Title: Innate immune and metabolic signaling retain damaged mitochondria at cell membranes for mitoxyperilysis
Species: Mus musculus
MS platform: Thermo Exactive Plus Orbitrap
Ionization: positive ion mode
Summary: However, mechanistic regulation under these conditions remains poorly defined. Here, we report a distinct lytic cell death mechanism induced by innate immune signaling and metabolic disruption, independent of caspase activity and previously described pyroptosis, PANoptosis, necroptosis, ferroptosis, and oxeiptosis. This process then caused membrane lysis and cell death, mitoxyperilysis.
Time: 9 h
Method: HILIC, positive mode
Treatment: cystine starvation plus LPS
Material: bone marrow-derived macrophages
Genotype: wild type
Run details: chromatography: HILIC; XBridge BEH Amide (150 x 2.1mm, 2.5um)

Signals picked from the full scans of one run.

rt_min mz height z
18.82 372.1470 8.6e5 -
18.82 618.1553 7.9e5 -
18.82 246.1804 7.6e5 -
18.82 268.1625 5.8e5 -
18.82 554.9710 5.1e5 2
18.82 700.1580 4.4e5 -
18.82 255.9854 4.2e5 -
18.82 749.4874 3.9e5 2
18.82 830.0046 3.4e5 -
18.82 813.9952 2.8e5 -
18.82 523.9650 2.7e5 -
18.82 708.4872 2.6e5 2
18.82 760.4775 2.2e5 -
18.82 745.6220 2.1e5 -
18.86 336.9847 1.4e6 -
18.86 625.9826 1.1e6 2
18.86 666.9845 1.1e6 -
18.86 518.0142 8.4e5 -
18.86 290.1439 7.2e5 -
18.86 667.4865 4.4e5 -
18.86 104.9639 4.2e5 -
18.86 556.9680 3.8e5 -
18.86 536.1535 3.7e5 -
18.86 574.9616 3.0e5 -
18.86 514.6992 2.3e5 -
18.90 677.9741 8.2e5 -
18.90 268.8811 8.1e5 -
18.90 567.9880 8.0e5 -
18.90 649.9908 4.9e5 -
18.90 866.9769 4.0e5 -
18.90 544.4829 3.9e5 -
18.90 269.0456 3.9e5 -
18.90 412.1054 3.9e5 -
18.90 501.9946 3.6e5 -
18.90 186.9275 3.4e5 -
18.90 84.1234 3.1e5 -
18.90 513.1265 3.1e5 -
18.90 448.9775 2.4e5 -
18.90 663.9870 2.2e5 -
18.90 432.7667 2.1e5 -
